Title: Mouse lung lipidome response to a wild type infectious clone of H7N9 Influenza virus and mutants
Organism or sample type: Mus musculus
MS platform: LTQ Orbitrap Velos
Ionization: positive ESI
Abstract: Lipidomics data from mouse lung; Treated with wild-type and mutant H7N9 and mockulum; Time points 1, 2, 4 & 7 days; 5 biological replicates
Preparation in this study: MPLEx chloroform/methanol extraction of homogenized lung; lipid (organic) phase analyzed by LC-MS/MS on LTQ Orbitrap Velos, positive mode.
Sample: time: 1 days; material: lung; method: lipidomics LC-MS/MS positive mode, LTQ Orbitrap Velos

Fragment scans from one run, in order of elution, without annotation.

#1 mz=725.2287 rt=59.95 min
361.344 9
362.340 9
364.271 29
365.271 17
386.308 5
579.676 9
600.682 19
601.575 100
624.455 4
627.689 9
666.587 12
680.609 9
681.571 28
682.534 16
707.640 11

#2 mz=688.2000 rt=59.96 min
149.045 32
151.041 14
221.084 37
222.085 19
223.081 37
225.043 25
226.043 13
227.039 20
239.094 17
241.092 14
283.048 15
285.010 9
287.008 13
301.059 16
341.018 22
342.018 24
343.015 70
344.016 31
345.014 23
355.070 26
356.070 27
357.067 84
358.068 38
359.037 36
359.059 37
360.029 33
361.026 100
362.026 39
363.024 47
402.982 8
404.980 8
429.087 14
430.089 20
431.087 79
432.087 41
433.085 66

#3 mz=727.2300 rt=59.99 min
164.119 5
359.305 8
363.311 10
364.298 53
365.198 20
366.381 12
391.067 11
414.407 15
430.246 4
506.320 5
551.408 5
563.700 10
573.653 11
580.599 6
586.111 5
586.722 26
602.626 39
603.669 50
607.585 13
609.371 6
629.671 43
653.524 4
664.604 4
667.597 13
668.683 8
681.638 12
682.678 14
683.547 98
684.576 100
692.335 7
707.787 5
709.703 26

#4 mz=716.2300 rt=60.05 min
184.062 31
283.190 8
286.141 7
310.285 7
339.381 23
351.384 5
353.396 8
364.328 36
367.453 6
371.105 8
373.231 7
375.259 9
378.332 98
385.047 6
392.404 4
401.381 7
410.413 5
429.292 7
431.120 20
433.101 22
471.280 9
526.534 5
575.630 36
596.239 5
597.101 7
609.248 12
618.584 6
628.667 6
641.874 5
653.560 17
654.989 9
656.692 7
671.615 6
680.568 8
698.381 100
699.038 9

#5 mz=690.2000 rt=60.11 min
149.045 44
150.044 12
151.042 44
221.085 22
222.085 20
223.081 40
224.082 18
225.043 17
225.077 15
226.042 15
227.039 35
241.091 22
285.008 13
287.006 20
289.005 15
301.060 13
343.016 59
344.016 49
345.013 71
346.013 18
347.012 13
356.070 13
357.068 48
358.068 39
359.065 67
360.037 21
361.026 88
362.026 69
363.024 100
364.024 31
365.019 21
431.085 14
432.087 15
433.085 41
434.084 17
435.085 18

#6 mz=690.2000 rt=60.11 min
343.001 9
344.008 6
344.996 10
357.166 10
358.061 9
359.071 16
360.059 5
430.197 5
431.129 35
432.082 44
433.087 100
434.100 40
435.067 40
672.562 5
673.323 4

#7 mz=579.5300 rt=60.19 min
121.061 5
123.051 9
124.099 4
135.083 11
136.097 10
137.128 7
138.168 5
149.113 8
150.056 8
151.048 7
152.176 6
163.141 5
165.132 8
221.252 6
222.217 6
239.182 50
240.184 46
241.243 15
247.194 18
248.163 23
265.198 79
266.213 100
267.216 37
313.286 16
314.280 19
315.310 14
321.231 12
322.244 24
323.322 14
504.551 8
505.601 13
561.648 5

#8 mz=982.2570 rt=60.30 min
249.032 6
250.962 5
266.890 34
281.007 66
297.065 9
299.016 7
325.010 15
341.066 48
355.046 100
371.048 70
415.066 5
429.064 50
431.206 5
433.195 11
445.065 70
503.047 10
519.089 30
521.068 7
964.128 4
964.871 4

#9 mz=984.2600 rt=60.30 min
224.896 7
251.026 15
265.089 15
267.022 19
281.059 56
282.052 10
282.998 34
297.141 11
298.113 10
299.118 8
327.051 16
341.094 72
342.035 31
342.951 17
355.135 72
356.147 41
357.162 53
371.093 81
372.116 51
373.067 54
415.434 7
416.055 7
417.139 15
429.195 45
430.210 13
431.082 36
445.202 100
446.295 31
447.211 47
518.402 6
519.313 8
520.170 12
521.229 15
522.336 10
596.350 9
966.606 8

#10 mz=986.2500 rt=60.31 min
223.069 17
250.991 32
267.087 27
269.160 23
281.089 54
282.110 15
283.032 50
299.046 21
341.068 22
343.038 23
346.201 26
355.153 41
356.179 27
357.138 49
358.092 23
359.060 22
371.123 68
372.025 40
373.028 100
374.096 20
375.184 30
429.143 24
430.150 23
431.090 30
432.132 36
433.180 16
445.307 28
446.055 62
447.176 62
521.231 22
522.358 19
523.353 18
564.394 21
928.657 20
930.844 17
968.021 32

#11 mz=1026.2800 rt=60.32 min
209.977 24
281.087 40
304.371 18
306.692 21
328.244 20
355.118 67
367.416 30
370.997 35
376.165 17
401.282 19
402.340 22
428.258 21
429.131 25
430.261 39
442.337 16
551.736 20
579.836 15
625.729 47
629.718 32
645.692 31
650.441 43
694.739 39
729.066 34
745.566 38
782.970 17
802.466 49
833.745 21
872.800 34
881.137 37
889.021 18
953.982 77
963.118 36
965.816 43
996.481 38
1007.911 79
1008.640 100

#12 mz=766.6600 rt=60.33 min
264.228 57
574.640 4
586.614 100
587.311 4
588.643 16
604.621 31

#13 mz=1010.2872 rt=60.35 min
241.135 7
250.979 16
266.983 36
267.743 7
281.078 37
341.077 41
355.132 63
371.102 52
402.321 18
415.218 11
429.126 38
431.378 12
432.098 19
433.336 18
445.080 100
487.950 8
502.134 10
519.257 44
565.088 7
566.301 10
637.244 8
656.375 9
667.631 7
712.865 15
727.596 26
728.483 18
729.646 16
756.592 14
760.424 8
770.519 10
782.008 13
806.863 7
847.412 7
936.890 7
991.699 34
992.636 30

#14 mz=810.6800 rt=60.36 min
146.982 67
184.073 100
605.550 32
627.531 47
751.523 11

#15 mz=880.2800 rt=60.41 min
237.079 100
238.080 26
239.076 23
311.098 6

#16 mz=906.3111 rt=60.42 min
237.115 10
267.134 12
281.061 12
300.071 14
301.961 16
341.041 33
355.050 45
429.157 99
504.491 21
505.475 16
506.388 26
507.516 23
546.429 11
561.346 12
562.287 17
577.077 10
595.545 15
621.441 11
630.609 10
788.690 10
821.761 23
824.678 44
828.459 15
829.349 100
842.899 18
843.753 17
845.683 25
846.606 23
847.521 16
860.850 16
861.739 13
870.118 14
870.798 12
887.709 36
888.741 43
889.667 10

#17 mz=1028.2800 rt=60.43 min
402.179 13
418.921 16
433.405 34
474.857 23
490.009 14
523.638 23
532.596 13
577.535 23
589.685 19
623.114 29
679.945 14
681.693 23
698.792 22
721.540 29
746.543 44
747.249 25
767.862 18
769.537 21
781.821 15
784.748 12
787.185 17
810.934 17
811.606 18
813.111 17
817.890 14
824.650 25
847.950 28
888.059 27
898.838 21
967.812 18
968.946 19
983.932 31
985.659 13
996.769 46
1010.408 100
1011.068 33

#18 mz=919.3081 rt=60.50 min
375.272 10
461.344 12
561.767 27
576.697 11
579.260 10
584.600 10
587.258 13
631.584 17
638.314 28
663.690 14
681.679 14
712.346 12
720.017 15
730.875 12
734.521 25
756.845 14
757.559 27
758.521 14
783.707 16
789.695 10
799.894 11
832.629 23
834.710 52
836.904 25
837.817 11
859.273 26
860.027 13
861.873 60
873.978 14
876.658 19
883.729 17
884.788 13
887.779 27
900.716 22
901.752 100
902.911 14

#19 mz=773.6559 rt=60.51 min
183.993 100
632.599 16
755.685 15

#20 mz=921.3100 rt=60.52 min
306.086 44
311.327 20
467.389 46
552.532 27
573.722 12
588.369 12
597.602 11
601.846 11
623.826 14
637.280 13
642.501 11
655.705 11
675.870 15
728.812 13
737.890 14
757.484 48
771.930 15
773.684 11
776.689 12
782.622 12
784.559 12
785.825 12
803.758 31
810.680 57
811.591 12
819.842 16
823.031 16
836.751 39
851.857 11
858.937 15
861.638 72
862.755 14
864.064 13
885.716 22
903.058 28
903.760 100

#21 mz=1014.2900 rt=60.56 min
254.145 17
266.272 24
267.129 24
269.172 14
289.346 13
356.234 26
357.174 54
371.096 23
373.213 45
412.438 13
447.310 18
448.417 33
491.354 24
503.210 38
516.393 17
519.408 25
520.219 13
524.293 17
526.460 49
589.417 30
610.731 17
630.411 23
680.525 13
690.637 18
705.588 16
783.811 18
810.802 13
819.587 24
820.369 46
857.838 33
939.816 36
951.087 13
954.012 19
978.376 24
995.885 100
997.157 32

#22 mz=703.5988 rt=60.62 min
184.073 100
339.289 12
340.293 13

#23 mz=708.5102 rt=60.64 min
184.073 16
439.203 6
495.266 75
551.328 100
607.391 54
663.453 10

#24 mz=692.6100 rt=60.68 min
100.112 14
182.964 4
184.073 100
281.958 4
309.280 5
542.987 4

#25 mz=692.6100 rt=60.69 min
184.049 33
327.346 11
341.332 12
342.314 8
353.301 30
371.448 8
376.395 7
383.321 11
409.327 53
434.204 5
437.372 7
473.531 20
519.781 6
529.505 19
530.581 10
534.659 5
546.605 84
549.662 28
551.626 84
577.431 27
578.549 6
591.597 9
593.703 6
601.615 6
604.502 7
629.665 35
632.593 13
633.753 8
636.521 6
647.475 73
648.307 6
656.809 16
657.709 11
658.658 7
674.458 100
675.713 48

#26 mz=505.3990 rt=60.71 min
221.115 6
223.074 4
235.202 6
281.094 20
282.090 10
283.027 29
284.078 10
341.212 10
343.035 6
365.379 4
371.262 5
373.309 5
415.233 7
417.114 30
442.334 5
445.417 8
446.335 8
447.373 21
459.347 10
460.303 46
469.529 10
487.408 100
488.367 21
489.086 19
496.270 6
497.145 9

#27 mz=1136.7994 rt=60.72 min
632.722 29
650.634 7
794.936 5
956.928 7
974.812 9
1101.013 7
1118.244 10
1118.871 100

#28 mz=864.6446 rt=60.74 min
183.983 100
679.542 19
782.688 11
805.608 8
846.628 9

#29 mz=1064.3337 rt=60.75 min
341.424 27
459.217 28
462.277 28
654.730 21
667.873 35
676.519 25
755.552 34
756.743 31
757.676 43
764.607 31
768.850 23
784.407 75
795.958 21
802.711 26
812.977 24
825.730 37
826.687 20
837.869 25
852.649 26
860.828 28
872.856 27
874.046 54
887.275 20
894.657 20
918.108 36
923.701 20
976.325 21
1001.566 63
1002.618 21
1004.135 74
1004.884 92
1006.171 59
1030.050 19
1030.830 35
1046.290 100
1046.990 46

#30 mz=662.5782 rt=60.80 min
269.237 6
287.242 16
341.313 93
341.953 5
361.292 13
627.604 18
644.961 4
645.613 100

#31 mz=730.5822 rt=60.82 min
339.306 25
364.292 59
367.374 21
392.283 100
392.998 5
712.603 24

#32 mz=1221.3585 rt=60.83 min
341.067 6
355.050 5
357.114 6
429.111 8
430.058 4
431.167 6
503.421 9
504.527 4
505.165 6
684.118 4
980.385 7
1170.599 5
1171.482 6
1185.950 11
1187.290 100
1204.281 10
1213.237 6

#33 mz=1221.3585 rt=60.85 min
341.070 6
355.130 18
356.138 4
429.128 14
430.039 9
445.247 4
503.232 4
981.441 4
1170.246 6
1184.775 4
1186.285 100
1203.342 7
1204.223 5

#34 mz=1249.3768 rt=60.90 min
265.021 10
267.022 13
268.940 6
281.059 28
281.882 18
324.853 9
341.121 39
342.164 30
343.698 17
355.064 66
356.100 61
357.118 37
369.105 5
371.153 30
372.015 10
373.103 10
429.183 100
430.330 18
431.243 52
445.301 29
447.161 8
503.288 38
504.126 12
505.021 13
519.221 9
577.242 8
652.238 25
726.740 10
756.533 4
1063.937 14
1185.577 30
1186.497 24
1187.304 50
1233.143 16

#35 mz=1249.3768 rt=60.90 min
281.165 71
282.070 14
283.084 21
325.113 11
326.086 8
341.050 85
342.031 35
355.087 78
356.133 44
357.133 9
371.021 35
389.323 10
429.091 42
430.250 100
430.931 11
445.318 14
446.144 17
503.173 33
504.180 29
519.286 16
727.160 7
798.377 5
847.897 7
1170.297 19
1182.813 20
1185.136 48
1185.919 64
1186.720 47

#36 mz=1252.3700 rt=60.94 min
284.043 9
326.008 11
327.099 11
329.014 4
341.080 9
341.934 31
343.050 39
355.070 32
356.135 13
357.107 15
359.110 13
375.173 20
417.150 10
429.093 13
430.068 36
431.067 75
431.983 10
447.818 12
503.209 18
504.348 19
505.179 25
506.159 35
579.115 18
652.244 10
653.450 15
729.225 12
870.196 25
950.377 17
1152.207 5
1187.643 22
1189.308 100
1190.020 9
1207.801 6

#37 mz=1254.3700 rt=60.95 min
266.975 18
268.846 27
282.164 15
283.043 29
328.088 32
341.068 49
342.989 52
344.008 15
355.113 27
356.060 20
357.152 42
358.033 34
359.054 28
375.128 24
429.212 28
430.133 100
431.112 62
432.139 14
433.133 48
445.057 27
449.292 14
504.169 50
504.977 35
506.130 19
507.192 26
509.968 15
598.140 21
631.679 15
656.116 16
782.899 29
966.482 29
970.612 16
1190.392 23
1191.341 50
1194.282 18
1225.533 22

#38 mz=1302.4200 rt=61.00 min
477.077 34
621.558 11
637.411 18
651.695 20
667.318 31
685.305 27
747.634 22
759.649 36
810.784 52
830.787 22
833.746 12
878.989 28
887.843 20
934.803 23
970.482 18
994.962 100
995.891 58
996.876 18
1011.243 18
1017.831 26
1046.539 24
1062.720 25
1072.161 41
1158.820 46
1162.115 56
1185.994 15
1201.490 17
1214.990 39
1228.352 37
1241.173 14
1244.806 24
1268.743 16
1273.191 20
1283.991 58
1285.348 65
1298.492 36

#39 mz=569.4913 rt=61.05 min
159.058 5
161.127 7
173.111 6
175.103 6
177.168 4
191.178 7
211.207 5
215.172 31
243.221 6
251.145 5
267.163 92
285.165 75
303.255 13
307.204 6
326.253 6
506.474 6
508.854 4
511.436 4
513.528 4
524.376 5
551.503 100
552.512 9

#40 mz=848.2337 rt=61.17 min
207.009 8
237.017 100
311.039 14
341.036 5
355.006 12
371.033 14
385.047 6
429.022 11
445.063 14
459.084 7
533.109 4
707.642 5
788.707 8
